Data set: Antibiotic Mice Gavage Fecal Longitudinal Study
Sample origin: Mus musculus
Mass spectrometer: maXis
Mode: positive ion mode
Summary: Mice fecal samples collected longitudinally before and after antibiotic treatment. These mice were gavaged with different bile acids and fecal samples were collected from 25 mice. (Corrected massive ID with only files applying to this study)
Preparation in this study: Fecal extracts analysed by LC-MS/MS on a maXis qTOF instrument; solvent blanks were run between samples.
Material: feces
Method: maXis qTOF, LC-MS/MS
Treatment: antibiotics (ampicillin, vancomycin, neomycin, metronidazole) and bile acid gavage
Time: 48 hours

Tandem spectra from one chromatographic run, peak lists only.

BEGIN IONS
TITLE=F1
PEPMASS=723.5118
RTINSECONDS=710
198.8654 41
216.9215 66
309.1633 40
551.3350 47
607.3835 101
663.4613 38
685.3619 92
685.4285 999
686.3507 36
686.4325 201
687.4500 62
END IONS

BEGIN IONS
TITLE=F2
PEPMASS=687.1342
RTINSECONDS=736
117.0915 94
157.1044 102
186.1257 223
215.1452 107
244.1677 167
247.8297 98
273.1855 121
380.2458 87
389.2520 110
409.2674 194
438.2856 113
447.2920 162
467.2982 89
496.3311 86
505.3330 102
621.4197 92
679.4603 101
687.1363 999
END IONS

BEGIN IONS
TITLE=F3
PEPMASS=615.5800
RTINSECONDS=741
132.9875 95
134.0222 79
135.0048 236
158.9657 56
162.0504 87
176.0652 55
208.8872 78
216.9229 170
218.9128 56
226.9391 53
325.2068 55
333.2416 52
382.3020 53
418.9791 50
429.0579 51
477.2315 49
559.5044 96
615.5790 999
END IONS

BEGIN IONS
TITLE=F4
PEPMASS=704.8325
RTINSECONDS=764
117.0908 332
175.1325 540
186.1250 999
215.1448 394
233.1741 602
244.1654 513
273.1894 579
302.2076 548
380.2456 540
389.2512 352
409.2711 449
409.7687 407
438.2880 377
447.2915 455
467.3094 482
496.3329 467
621.4238 428
679.4609 400
END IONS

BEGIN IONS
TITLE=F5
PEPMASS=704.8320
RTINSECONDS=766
117.0912 473
157.1047 332
186.1263 999
215.1457 414
233.1774 226
244.1677 382
273.1872 355
380.2490 337
380.7471 220
389.2503 294
409.2672 380
438.2866 338
447.2942 348
467.3155 243
505.3370 246
525.3511 220
563.3814 309
679.4536 257
END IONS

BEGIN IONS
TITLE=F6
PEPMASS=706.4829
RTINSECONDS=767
117.0915 99
157.1040 75
175.1322 109
186.1236 303
215.1448 108
233.1717 84
244.1679 109
273.1853 116
302.2063 94
380.2414 147
389.2509 105
409.2623 152
438.2857 124
447.2906 113
467.3045 129
505.3307 106
679.4599 76
706.4787 999
END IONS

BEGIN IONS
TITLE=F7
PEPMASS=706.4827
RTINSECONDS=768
175.1308 100
186.1248 205
215.1460 111
244.1648 113
247.8283 105
273.1847 152
302.2055 98
380.2461 112
389.2546 98
409.2705 118
438.2892 134
438.7922 87
447.2910 124
467.3058 90
496.3266 97
621.4152 91
679.4548 112
706.4805 999
END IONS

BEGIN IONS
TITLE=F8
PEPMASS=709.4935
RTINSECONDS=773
213.0812 56
218.9159 101
244.1595 63
249.1605 52
293.1941 68
389.2788 51
439.2881 51
574.8971 51
619.3979 76
621.4060 64
699.9217 59
706.1509 372
706.3625 71
706.4852 999
706.8128 497
707.1478 215
707.4878 122
707.8255 101
END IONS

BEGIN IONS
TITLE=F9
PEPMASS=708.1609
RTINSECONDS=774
157.1030 40
175.1318 37
186.1243 48
244.1638 37
273.1877 44
302.2093 46
305.8707 41
380.2449 59
389.2454 44
409.2679 68
409.7693 40
438.2908 49
438.7871 42
467.3004 44
467.8083 40
525.3477 67
706.1492 999
706.4847 941
END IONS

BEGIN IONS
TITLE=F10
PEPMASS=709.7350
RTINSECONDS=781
137.1098 46
227.1195 40
311.0074 42
319.2289 48
389.2423 57
416.2728 42
467.3153 41
655.2229 44
679.4620 44
706.0568 45
706.1450 494
706.4813 999
706.5794 41
706.8160 642
707.1423 146
707.4800 53
707.8254 69
708.1422 59
END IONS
